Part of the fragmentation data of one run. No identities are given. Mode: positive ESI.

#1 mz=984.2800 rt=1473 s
149.0450 (81), 221.0847 (100), 223.0816 (42), 225.0432 (56), 281.0516 (93), 282.0519 (52), 283.0489 (65), 299.0618 (54), 341.0181 (60), 342.0190 (42), 343.0161 (74), 355.0703 (48), 357.0684 (63), 361.0271 (43)

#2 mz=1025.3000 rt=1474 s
311.2806 (27), 343.2413 (55), 358.1395 (30), 503.2264 (92), 784.3387 (37), 802.9444 (26), 863.1957 (28), 895.6811 (29), 909.8353 (24), 937.0967 (78), 951.6769 (33), 956.9740 (47), 965.5021 (85), 1008.0087 (100)

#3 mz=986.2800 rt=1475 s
281.0329 (11), 282.0516 (8), 283.0173 (15), 357.1220 (11), 429.0933 (7), 430.1035 (11), 431.0975 (24), 432.0716 (18), 433.0438 (14), 504.1241 (8), 505.1228 (15), 506.1292 (16), 507.1125 (14), 986.2792 (100)

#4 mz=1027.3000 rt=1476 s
905.0019 (20), 939.1805 (37), 967.0159 (45), 968.0336 (30), 968.9071 (27), 971.5380 (42), 973.5652 (42), 978.3304 (23), 983.7347 (28), 994.0480 (26), 995.5121 (21), 997.7536 (100), 1009.1180 (35), 1010.0163 (44)

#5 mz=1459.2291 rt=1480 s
1175.0283 (6), 1234.9570 (6), 1248.1379 (6), 1248.9978 (20), 1263.1525 (10), 1323.0367 (20), 1336.9414 (100), 1352.0187 (5), 1353.0288 (20), 1410.4451 (6), 1411.0975 (18), 1425.0577 (38), 1427.1573 (7), 1443.0430 (10)

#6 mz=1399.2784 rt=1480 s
1101.0928 (10), 1174.9686 (11), 1188.2345 (7), 1189.1273 (21), 1263.0559 (13), 1276.3523 (26), 1277.2225 (100), 1292.4541 (16), 1293.1294 (27), 1350.6591 (7), 1351.2892 (16), 1364.6807 (8), 1365.3162 (15), 1383.1133 (7)

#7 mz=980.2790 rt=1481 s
147.0658 (24), 149.0451 (61), 207.0325 (18), 221.0848 (87), 225.0433 (44), 239.0956 (22), 281.0518 (100), 285.0105 (25), 299.0622 (55), 341.0185 (92), 355.0705 (75), 359.0294 (53), 415.0376 (43), 429.0892 (21)

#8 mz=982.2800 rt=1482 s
149.0451 (76), 221.0847 (93), 225.0432 (45), 281.0515 (100), 282.0513 (29), 299.0619 (50), 341.0183 (66), 342.0192 (31), 343.0160 (30), 355.0710 (67), 356.0699 (25), 357.0684 (28), 359.0298 (45), 360.0304 (25)

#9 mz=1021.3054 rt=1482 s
756.6041 (28), 802.6703 (56), 853.7402 (32), 931.4094 (39), 947.2150 (33), 962.8964 (58), 978.6270 (24), 986.9157 (29), 997.6493 (26), 1004.4368 (100), 1005.0699 (24), 1013.4175 (52), 1015.4304 (46), 1016.4821 (55)

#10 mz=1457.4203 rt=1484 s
355.0844 (22), 357.1185 (18), 429.1093 (47), 430.1646 (14), 503.2122 (15), 504.1504 (20), 505.1454 (19), 1335.2523 (49), 1393.4518 (12), 1407.9597 (20), 1408.6416 (36), 1409.3376 (100), 1423.1951 (57), 1425.1235 (12)

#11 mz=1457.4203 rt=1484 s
341.0536 (23), 355.2285 (59), 356.2033 (18), 371.1962 (13), 429.1266 (100), 430.1268 (26), 445.1623 (13), 503.1519 (38), 504.0798 (29), 577.3989 (15), 1392.1873 (19), 1407.7389 (80), 1408.5271 (90), 1422.1899 (48)

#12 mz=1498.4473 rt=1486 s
871.7510 (41), 895.4708 (50), 1118.5199 (32), 1225.7163 (56), 1263.9315 (22), 1277.1963 (24), 1322.2540 (47), 1356.8250 (40), 1405.2509 (100), 1440.7212 (63), 1449.2874 (56), 1465.2950 (82), 1480.1156 (30), 1481.2847 (56)

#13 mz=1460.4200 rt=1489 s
1189.3135 (10), 1263.0502 (10), 1335.6918 (8), 1337.0665 (100), 1337.6957 (10), 1352.4403 (10), 1353.2135 (53), 1370.5732 (8), 1372.1359 (9), 1395.1511 (8), 1410.4113 (13), 1411.2543 (54), 1425.3230 (33), 1427.2567 (8)

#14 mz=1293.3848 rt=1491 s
281.0910 (25), 324.9715 (21), 341.0874 (29), 355.0605 (100), 356.1248 (25), 371.1277 (56), 372.0829 (42), 429.0616 (43), 430.0809 (29), 431.1287 (28), 445.1418 (65), 446.1307 (33), 519.1640 (16), 1278.0765 (25)

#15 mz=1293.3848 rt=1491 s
281.1280 (22), 341.0267 (40), 355.0455 (100), 356.0867 (24), 371.0325 (78), 372.0819 (33), 429.0881 (50), 430.0971 (32), 445.0290 (74), 446.1887 (21), 504.1971 (21), 519.0457 (32), 1204.9302 (32), 1277.0817 (22)

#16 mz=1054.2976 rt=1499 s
147.0657 (15), 149.0450 (56), 221.0846 (83), 225.0432 (47), 239.0953 (21), 267.0004 (19), 281.0513 (91), 285.0099 (29), 299.0622 (52), 341.0184 (62), 355.0699 (100), 359.0295 (34), 400.9840 (23), 415.0366 (34)

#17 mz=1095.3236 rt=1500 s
546.8329 (25), 797.4030 (12), 827.9069 (15), 828.7690 (27), 1013.5096 (10), 1045.6134 (24), 1048.6976 (36), 1053.3607 (31), 1055.7659 (20), 1063.6246 (39), 1077.0294 (16), 1078.4733 (100), 1082.7678 (14), 1083.4603 (43)

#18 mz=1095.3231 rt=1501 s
1074.9304 (100), 1078.3829 (56)

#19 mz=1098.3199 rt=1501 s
545.1937 (47), 787.5495 (46), 812.9661 (19), 859.7239 (68), 893.2990 (10), 1022.9715 (41), 1038.1359 (33), 1039.6254 (100), 1060.5632 (8), 1074.9825 (58), 1079.4733 (19), 1080.7339 (52)

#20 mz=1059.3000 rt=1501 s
280.9965 (26), 282.0651 (24), 283.0737 (35), 355.0513 (49), 356.0601 (76), 357.0771 (100), 358.0730 (54), 430.0818 (24), 431.1577 (45), 432.1201 (37), 504.1094 (24), 505.0750 (40), 506.1539 (33), 1042.2183 (49)

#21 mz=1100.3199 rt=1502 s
261.7341 (67), 731.3832 (56), 964.2144 (29), 1012.1321 (24), 1032.9403 (47), 1039.9099 (56), 1040.7471 (100), 1041.8103 (81), 1058.5575 (81), 1059.6990 (55), 1064.1285 (21), 1071.6333 (41), 1075.1863 (64), 1077.9222 (95)

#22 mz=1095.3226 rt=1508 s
771.7200 (54), 787.8717 (18), 819.8658 (58), 1012.1189 (39), 1035.3271 (33), 1062.7352 (14), 1064.7446 (27), 1075.1306 (100), 1081.5586 (34), 1084.8246 (37)

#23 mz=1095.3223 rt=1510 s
748.5459 (22), 772.5403 (22), 874.2080 (47), 889.0485 (18), 1000.1320 (26), 1012.1658 (15), 1036.5779 (23), 1059.0162 (15), 1067.6952 (29), 1075.0293 (16), 1076.0020 (20), 1076.8922 (74), 1077.7797 (67), 1078.9600 (100)

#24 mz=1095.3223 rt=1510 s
929.1390 (17), 963.3321 (26), 976.6933 (14), 1007.0574 (20), 1010.8606 (36), 1027.7242 (15), 1035.8025 (28), 1037.5818 (16), 1059.9066 (15), 1065.4559 (24), 1075.1844 (55), 1076.1624 (100), 1077.7247 (84), 1089.5591 (18)

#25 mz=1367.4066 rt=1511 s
281.1161 (21), 341.1300 (43), 355.1375 (92), 356.0809 (40), 357.1479 (20), 371.0979 (89), 372.1452 (22), 373.0894 (19), 429.1423 (100), 430.1371 (36), 445.1421 (64), 446.1293 (35), 447.2517 (24), 519.1656 (33)

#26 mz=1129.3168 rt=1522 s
149.0451 (72), 207.0332 (28), 221.0846 (100), 225.0428 (52), 239.0946 (24), 281.0514 (76), 285.0100 (40), 299.0624 (51), 341.0184 (74), 342.0186 (31), 355.0702 (73), 356.0706 (35), 359.0288 (45), 415.0359 (24)

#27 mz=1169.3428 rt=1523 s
281.1774 (8), 519.5524 (46), 893.9902 (20), 969.6502 (17), 1050.6194 (14), 1110.2307 (13), 1113.8864 (12), 1115.7632 (32), 1137.6012 (23), 1150.7238 (25), 1151.9087 (100), 1152.7845 (15), 1161.9512 (10), 1164.8450 (18)

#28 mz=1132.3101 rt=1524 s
281.0732 (21), 283.0677 (18), 341.0753 (19), 343.0815 (18), 355.1287 (76), 356.0793 (46), 357.0829 (70), 358.1070 (23), 429.0952 (52), 430.0643 (52), 431.1147 (100), 432.1200 (32), 505.1280 (26), 1115.1945 (56)

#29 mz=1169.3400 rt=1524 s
691.4660 (15), 998.9653 (10), 1048.1055 (16), 1113.2555 (44), 1119.3115 (63), 1126.5701 (49), 1150.7166 (100), 1158.3706 (12)

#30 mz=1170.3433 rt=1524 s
786.5258 (18), 920.6768 (100), 1085.0624 (42), 1117.5862 (18), 1120.7003 (74), 1122.9423 (67), 1132.8320 (36), 1154.8020 (47)

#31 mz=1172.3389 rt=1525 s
281.0353 (10), 920.7585 (21), 1087.4325 (17), 1114.1224 (36), 1115.0933 (24), 1128.1588 (14), 1131.6184 (38), 1136.3645 (19), 1142.7849 (23), 1145.3799 (21), 1149.2650 (14), 1150.2012 (19), 1156.8422 (100), 1159.3307 (9)

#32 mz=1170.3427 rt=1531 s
619.5329 (38), 840.3705 (24), 891.7208 (63), 919.6196 (41), 982.9766 (100), 1002.6452 (33), 1037.2211 (46), 1038.7040 (30), 1039.5608 (47), 1114.6389 (83), 1119.5442 (20), 1125.7999 (50), 1131.0475 (30), 1153.7836 (14)

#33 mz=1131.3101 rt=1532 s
281.1674 (30), 282.0259 (26), 341.0392 (35), 341.9091 (26), 355.1168 (100), 356.0806 (55), 357.0669 (43), 358.1249 (41), 429.1204 (61), 430.1381 (82), 431.1164 (51), 503.2377 (37), 505.2666 (23), 1114.2924 (61)

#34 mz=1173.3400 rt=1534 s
510.5138 (40), 659.6236 (37), 934.6976 (34), 1043.3109 (39), 1085.0164 (35), 1096.8824 (37), 1122.7223 (38), 1131.6829 (45), 1134.8844 (45), 1138.2662 (36), 1143.1300 (34), 1145.8828 (46), 1152.3954 (42), 1155.3273 (100)

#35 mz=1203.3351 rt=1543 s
147.0661 (26), 149.0451 (73), 221.0849 (100), 225.0433 (60), 239.0952 (29), 281.0514 (86), 282.0522 (27), 285.0097 (40), 299.0619 (54), 341.0181 (77), 342.0200 (32), 355.0700 (64), 356.0707 (25), 359.0296 (44)

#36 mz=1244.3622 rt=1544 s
609.4340 (8), 721.6729 (17), 784.5236 (26), 990.0174 (14), 1188.8851 (31), 1196.7809 (31), 1199.7583 (51), 1200.4927 (16), 1202.9221 (15), 1205.9438 (23), 1207.8661 (100), 1215.3840 (55), 1227.0865 (42)

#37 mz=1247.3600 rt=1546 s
503.2179 (26), 1162.1964 (48), 1168.9351 (14), 1192.3502 (26), 1193.4757 (26), 1206.7524 (28), 1209.3016 (61), 1217.9608 (40), 1219.5940 (28), 1225.0182 (100), 1229.0071 (50), 1230.1937 (49)

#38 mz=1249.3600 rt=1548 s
341.0359 (21), 355.1696 (13), 1166.8883 (14), 1191.7296 (21), 1200.4644 (35), 1208.8153 (28), 1209.9248 (29), 1211.6801 (24), 1212.9020 (15), 1213.8049 (27), 1218.0389 (26), 1224.0037 (13), 1231.0527 (100), 1231.8173 (68)

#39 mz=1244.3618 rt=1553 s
356.0849 (23), 695.3528 (22), 922.3203 (100), 1159.4121 (70), 1199.7861 (16), 1205.5052 (46), 1206.2190 (45), 1209.8368 (20), 1212.9224 (74), 1216.2448 (54), 1222.8420 (31), 1224.2915 (38), 1225.9150 (60), 1229.7583 (69)

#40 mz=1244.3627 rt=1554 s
706.5041 (6), 1101.4705 (19), 1113.7826 (25), 1117.1437 (28), 1158.4808 (16), 1163.2202 (31), 1167.0360 (28), 1188.9460 (21), 1200.6384 (24), 1204.8889 (38), 1209.4102 (31), 1227.3600 (100)

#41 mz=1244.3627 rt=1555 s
622.5131 (10), 714.2796 (15), 893.5686 (6), 963.9962 (6), 1111.9506 (14), 1165.6885 (12), 1170.0026 (10), 1200.2996 (12), 1204.7294 (21), 1214.1526 (10), 1215.1423 (10), 1221.5392 (6), 1226.3080 (100), 1227.2535 (59)

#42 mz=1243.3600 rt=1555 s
797.7230 (5), 988.8855 (6), 1013.8796 (5), 1080.8708 (5), 1111.1948 (4), 1158.3907 (15), 1161.9479 (9), 1183.1650 (12), 1184.0745 (9), 1185.0201 (6), 1186.0017 (5), 1210.9034 (5), 1225.1677 (100), 1226.0933 (60)

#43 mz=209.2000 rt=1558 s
69.0707 (2), 112.0823 (1), 133.0999 (2), 137.1457 (1), 149.0262 (85), 150.0794 (1), 163.1345 (7), 167.0675 (49), 173.0601 (3), 181.2217 (1), 182.2220 (71), 191.0648 (100), 192.1100 (2), 207.0139 (3)

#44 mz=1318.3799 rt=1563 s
341.1480 (54), 1187.7544 (36), 1228.1046 (20), 1234.0878 (17), 1258.8666 (100), 1261.1097 (22), 1263.9587 (15), 1267.9537 (18), 1292.2686 (11), 1300.9452 (31), 1301.9017 (29)

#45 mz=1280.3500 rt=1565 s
281.0637 (39), 341.0449 (35), 342.1127 (27), 355.0544 (100), 356.0081 (71), 357.0591 (79), 429.1431 (79), 430.0643 (68), 431.0809 (80), 432.0980 (30), 503.1240 (36), 504.1243 (48), 505.1425 (49), 1263.3599 (26)

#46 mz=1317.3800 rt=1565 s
949.7073 (100), 1255.6176 (35), 1262.4974 (19), 1263.3630 (32), 1267.8661 (15), 1278.4739 (8), 1299.4594 (40)

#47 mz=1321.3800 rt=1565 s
625.3736 (100), 693.8878 (33), 733.3093 (21), 805.5367 (48), 1001.6201 (25), 1040.5767 (60), 1092.8625 (65), 1264.9167 (58), 1276.1594 (52), 1283.2473 (88), 1294.5786 (12)

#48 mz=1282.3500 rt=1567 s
281.0853 (36), 283.0959 (33), 355.1465 (69), 356.0453 (60), 357.1182 (100), 358.1446 (47), 429.0752 (36), 430.0743 (59), 431.0294 (67), 432.0815 (44), 433.1348 (28), 505.1345 (43), 506.1217 (33), 1264.7814 (30)

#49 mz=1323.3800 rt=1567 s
843.1907 (48), 1049.2756 (28), 1055.3621 (29), 1063.9388 (43), 1190.9585 (18), 1225.5186 (29), 1262.7852 (22), 1266.9440 (70), 1269.8683 (19), 1270.9661 (100), 1272.4316 (44), 1287.6074 (17), 1305.4437 (96), 1313.7773 (20)

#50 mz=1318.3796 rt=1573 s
713.3317 (26), 859.7939 (18), 903.7905 (11), 1014.0266 (100), 1213.0406 (31), 1260.0962 (46), 1268.4102 (21), 1269.9381 (11), 1276.6116 (82), 1277.5155 (21), 1284.8112 (7), 1302.0148 (84), 1302.7136 (17)

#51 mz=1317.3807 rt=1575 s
648.5098 (32), 859.4817 (29), 1045.9287 (25), 1132.6754 (27), 1244.1545 (25), 1262.9485 (28), 1271.8402 (26), 1277.9834 (36), 1280.9716 (27), 1282.0020 (24), 1300.0474 (100), 1301.1075 (70), 1301.8170 (25), 1303.1525 (44)

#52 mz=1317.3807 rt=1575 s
853.5690 (15), 1020.0383 (18), 1119.3523 (15), 1144.2866 (20), 1149.6045 (14), 1173.1796 (14), 1259.1605 (46), 1268.0909 (16), 1269.1505 (20), 1275.1694 (47), 1279.8000 (48), 1297.6741 (26), 1299.1053 (100), 1300.0643 (68)

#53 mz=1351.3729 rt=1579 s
149.0452 (73), 207.0331 (21), 221.0848 (100), 225.0433 (68), 239.0953 (22), 266.9988 (25), 281.0518 (78), 282.0516 (23), 285.0099 (33), 299.0627 (48), 341.0180 (55), 342.0193 (23), 355.0700 (46), 359.0294 (47)

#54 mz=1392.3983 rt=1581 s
742.5443 (35), 1149.8276 (44), 1243.1171 (35), 1303.4041 (40), 1327.6865 (91), 1345.2993 (22), 1356.2084 (100), 1357.5802 (50)

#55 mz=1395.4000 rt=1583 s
1335.3994 (100), 1377.3240 (12)

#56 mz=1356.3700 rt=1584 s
341.0859 (42), 355.0091 (72), 356.0600 (59), 357.0833 (89), 358.1646 (43), 359.0456 (51), 429.0697 (95), 430.1267 (92), 431.0767 (100), 432.1470 (100), 433.1966 (46), 505.1339 (80), 506.1877 (46), 1339.2413 (34)

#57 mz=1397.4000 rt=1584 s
354.9177 (28), 687.6992 (38), 731.1858 (25), 1019.2401 (29), 1042.9655 (48), 1057.0137 (11), 1144.6733 (75), 1328.8545 (28), 1329.7065 (53), 1334.3130 (29), 1337.6390 (100), 1342.0636 (80), 1343.7402 (43), 1370.4855 (10)

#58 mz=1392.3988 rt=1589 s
921.0559 (25), 1045.4806 (54), 1218.4061 (21), 1261.5642 (19), 1327.9333 (27), 1331.9747 (17), 1333.9685 (23), 1339.6757 (19), 1341.0616 (26), 1364.9028 (35), 1368.4302 (28), 1375.3943 (41), 1376.0781 (100), 1376.8871 (40)

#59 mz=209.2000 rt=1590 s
69.0204 (3), 121.1226 (3), 124.0871 (2), 149.0430 (100), 151.0938 (3), 153.1899 (10), 166.0721 (6), 167.0711 (57), 168.0965 (1), 191.0666 (98)

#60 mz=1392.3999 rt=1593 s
854.1323 (22), 1056.9227 (20), 1072.7791 (20), 1274.3550 (40), 1307.1215 (30), 1314.9482 (18), 1327.1936 (63), 1334.7804 (30), 1349.2292 (24), 1356.6691 (34), 1358.7441 (19), 1373.9771 (92), 1374.9486 (100), 1382.1143 (28)

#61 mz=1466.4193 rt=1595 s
577.0162 (83), 789.1486 (30), 862.7087 (18), 1071.9268 (29), 1173.9116 (28), 1211.5375 (21), 1396.3888 (40), 1407.1281 (100), 1408.8853 (36), 1419.1794 (38), 1429.4778 (69), 1449.1403 (67), 1451.1504 (46), 1464.8384 (28)

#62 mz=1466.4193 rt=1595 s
781.6143 (57), 830.4177 (100), 1187.7025 (64), 1312.0809 (66), 1350.9985 (53), 1374.4758 (39), 1393.3752 (96), 1407.2949 (83), 1419.0239 (90), 1428.0703 (73), 1430.9894 (72), 1447.0114 (41), 1447.7461 (42), 1449.2002 (86)

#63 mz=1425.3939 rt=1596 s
324.9985 (17), 326.9965 (10), 340.9902 (36), 341.9917 (14), 355.0693 (84), 356.0706 (28), 357.0783 (14), 414.9664 (10), 429.0869 (100), 430.0825 (43), 431.1592 (25), 503.0662 (44), 504.1167 (27), 505.1557 (13)

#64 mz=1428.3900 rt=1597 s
326.9938 (19), 341.0183 (41), 342.0006 (25), 355.1079 (82), 356.0493 (52), 357.0333 (41), 358.0985 (20), 429.0557 (100), 430.1547 (66), 431.0981 (71), 432.0036 (19), 503.0786 (30), 504.1327 (28), 505.1338 (43)

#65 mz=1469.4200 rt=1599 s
311.3884 (18), 703.7958 (17), 990.0253 (47), 1353.8960 (26), 1380.3213 (28), 1400.7555 (24), 1408.1339 (34), 1409.1931 (100), 1418.2100 (16), 1421.3387 (23), 1425.7943 (30), 1433.0652 (26), 1435.7771 (42), 1451.8192 (36)

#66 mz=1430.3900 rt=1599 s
149.0452 (77), 171.8249 (41), 221.0836 (79), 225.0434 (100), 281.0529 (53), 283.0513 (57), 284.0185 (49), 284.0469 (39), 331.3934 (48), 343.0173 (51), 386.1859 (41), 1003.7499 (42), 1377.3523 (44)

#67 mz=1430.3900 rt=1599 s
341.0737 (47), 342.0193 (45), 343.0326 (54), 355.1390 (99), 356.2047 (67), 357.0661 (95), 358.1157 (46), 429.0839 (98), 430.1880 (97), 431.1224 (100), 432.0936 (68), 433.1223 (59), 505.1824 (57), 506.1565 (56)

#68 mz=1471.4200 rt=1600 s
430.8701 (29), 631.3739 (36), 687.3111 (22), 695.2853 (40), 925.3256 (100), 935.6064 (18), 1086.9960 (93), 1206.8531 (29), 1411.2653 (47), 1412.5786 (30), 1414.4128 (83), 1436.9338 (39), 1440.3564 (25), 1452.1068 (46)

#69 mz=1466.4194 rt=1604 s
1010.4185 (97), 1088.5509 (43), 1226.5879 (52), 1334.9742 (39), 1353.3616 (38), 1390.0754 (35), 1400.8971 (66), 1408.2155 (33), 1409.7395 (34), 1412.6503 (57), 1423.0798 (52), 1450.3636 (100), 1451.3054 (36), 1454.5829 (22)

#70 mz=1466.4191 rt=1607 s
963.8907 (37), 1107.8175 (26), 1116.3160 (40), 1136.2175 (33), 1166.0225 (31), 1358.1604 (25), 1389.3120 (31), 1406.1404 (58), 1407.7610 (100), 1427.0559 (28), 1447.8322 (68), 1449.2168 (71), 1452.1505 (29), 1458.2354 (37)

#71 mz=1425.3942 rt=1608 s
341.0901 (49), 342.1024 (24), 343.0055 (15), 355.0941 (52), 356.0273 (30), 369.1287 (16), 429.1728 (100), 430.1058 (40), 431.1125 (21), 503.1570 (61), 505.1416 (26), 1407.3828 (24), 1408.2896 (35), 1409.2528 (47)

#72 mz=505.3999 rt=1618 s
253.1071 (71), 281.1444 (52), 282.1807 (48), 283.1546 (69), 299.1140 (19), 416.1574 (18), 417.1207 (66), 445.3307 (32), 447.2977 (46), 470.3809 (25), 486.7246 (23), 487.4368 (100), 488.4483 (31), 496.6935 (65)

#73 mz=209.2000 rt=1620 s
69.0883 (1), 99.1092 (2), 135.1540 (2), 137.1375 (1), 139.1042 (28), 149.1140 (100), 152.1830 (7), 165.1912 (2), 166.1218 (5), 167.0933 (55), 173.2183 (2), 182.2312 (48), 182.8567 (1), 191.0727 (80)

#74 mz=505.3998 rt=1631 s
253.1560 (22), 281.1239 (20), 283.0167 (26), 301.2011 (7), 417.0759 (17), 429.2793 (6), 444.7238 (8), 445.6996 (15), 447.3237 (15), 448.4588 (9), 487.4290 (38), 488.3186 (100), 496.7772 (30), 497.5120 (21)

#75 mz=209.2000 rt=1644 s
69.0867 (3), 83.0987 (1), 139.1539 (30), 148.9791 (100), 152.1531 (6), 153.0965 (8), 163.0553 (3), 166.1775 (4), 167.1104 (49), 177.1229 (2), 180.9582 (2), 182.1684 (43), 190.0861 (3), 191.0856 (92)

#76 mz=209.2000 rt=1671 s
83.1063 (4), 110.1440 (2), 135.0766 (2), 139.1719 (30), 149.0378 (100), 152.1882 (8), 163.2144 (2), 166.9763 (52), 173.2213 (1), 182.2218 (56), 191.0621 (90)

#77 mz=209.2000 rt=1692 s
58.9697 (2), 100.0910 (15), 124.0708 (2), 139.1273 (33), 148.9597 (93), 152.0410 (2), 153.1464 (7), 163.1628 (2), 166.1808 (6), 167.0300 (47), 182.2128 (48), 189.8773 (3), 191.0577 (100), 192.1744 (2)

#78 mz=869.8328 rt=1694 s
95.0854 (7), 97.1008 (4), 109.1012 (5), 251.2373 (4), 253.2520 (6), 264.2687 (8), 332.3202 (4), 582.5505 (100), 583.5538 (19), 584.5672 (37), 585.5632 (4), 587.5006 (3), 591.5294 (3), 768.0418 (3)

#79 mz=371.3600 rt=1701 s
135.1048 (39), 161.1493 (39), 162.1666 (47), 204.1877 (40), 216.1464 (45), 234.2727 (43), 244.2228 (100), 245.2276 (55), 258.2451 (64), 259.2777 (52), 260.2883 (72), 274.2942 (44), 288.2879 (57), 371.3605 (96)

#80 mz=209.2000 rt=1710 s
59.0510 (5), 113.0982 (2), 121.0459 (2), 137.0818 (1), 149.0512 (100), 152.1146 (2), 163.1286 (2), 165.1158 (2), 167.0548 (56), 168.1266 (2), 173.1838 (1), 191.0279 (93), 192.0397 (3), 206.1743 (2)

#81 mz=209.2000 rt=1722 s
83.0617 (3), 113.1286 (2), 124.1143 (1), 149.0404 (100), 149.9338 (3), 152.1681 (3), 153.1626 (10), 163.2111 (3), 166.9379 (54), 173.2028 (4), 177.2135 (2), 181.0909 (4), 182.2039 (59), 191.0589 (100)

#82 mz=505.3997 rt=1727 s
379.1312 (16), 387.1928 (30), 419.9596 (15), 420.9729 (18), 429.3093 (20), 445.1922 (54), 447.2147 (62), 448.0721 (20), 461.2988 (16), 463.2212 (23), 487.4162 (60), 488.4008 (100), 496.9021 (41), 497.5355 (15)

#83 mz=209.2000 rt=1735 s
59.0760 (1), 99.1336 (2), 100.0853 (16), 139.0592 (34), 149.0171 (100), 151.1331 (2), 152.1198 (3), 153.1723 (10), 163.1654 (1), 166.9780 (56), 173.1605 (1), 182.1853 (51), 191.0347 (93), 192.1553 (1)

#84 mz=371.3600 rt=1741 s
161.1613 (37), 162.1858 (41), 190.1337 (36), 204.1677 (44), 216.1394 (47), 234.2165 (40), 243.1852 (42), 244.1959 (100), 245.1645 (39), 258.2341 (62), 259.2529 (48), 260.2419 (63), 274.2448 (49), 288.2695 (50)

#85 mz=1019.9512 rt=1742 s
363.3381 (4), 369.3319 (100), 649.6242 (12), 651.6047 (31), 663.6971 (4), 689.6555 (4), 697.7252 (3), 703.6725 (4), 717.6301 (4), 723.6602 (3), 731.6600 (14), 737.7349 (29), 743.7214 (3), 757.7260 (3)

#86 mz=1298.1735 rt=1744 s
408.3351 (12), 673.6648 (33), 736.9481 (8), 872.1033 (9), 945.6896 (10), 1166.2025 (13), 1247.1072 (8), 1248.9403 (8), 1262.0101 (8), 1263.1075 (14), 1278.9709 (100), 1280.2972 (17), 1281.1206 (23), 1282.1959 (20)

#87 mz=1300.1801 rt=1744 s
143.0424 (96), 168.9754 (94), 231.1977 (89), 258.2929 (89), 293.7831 (77), 316.7554 (100), 354.2705 (87), 425.8756 (93), 461.2615 (88), 461.6947 (78), 507.6924 (81), 1276.2686 (95)

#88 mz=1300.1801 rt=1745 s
357.1740 (17), 641.3380 (12), 674.5587 (11), 1047.9713 (10), 1132.1127 (9), 1209.2739 (15), 1236.9127 (11), 1253.0527 (18), 1265.1360 (20), 1268.9828 (38), 1281.0292 (100), 1281.7870 (12), 1282.8972 (47), 1296.8802 (11)

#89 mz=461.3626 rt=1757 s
85.0853 (39), 99.0907 (41), 141.1328 (75), 149.0204 (11), 155.1274 (62), 289.1304 (100), 303.1105 (74), 307.1986 (39), 321.1771 (31), 401.2270 (4), 403.2570 (7), 419.3742 (3), 443.3308 (7), 444.3600 (5)

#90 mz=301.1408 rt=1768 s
301.0769 (1), 301.1456 (100), 301.2014 (1)

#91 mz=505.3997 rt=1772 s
253.0426 (11), 268.9181 (8), 329.2794 (9), 393.1112 (10), 420.1139 (13), 421.1640 (9), 431.3251 (12), 445.1867 (15), 447.1843 (55), 463.2965 (10), 487.4570 (47), 488.3647 (33), 497.0333 (29), 505.4014 (100)

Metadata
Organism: Homo sapiens
Acquired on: LTQ Velos ETD
Method: LC-MS/MS lipidomics, positive mode
Material: cerebrospinal fluid
Clinical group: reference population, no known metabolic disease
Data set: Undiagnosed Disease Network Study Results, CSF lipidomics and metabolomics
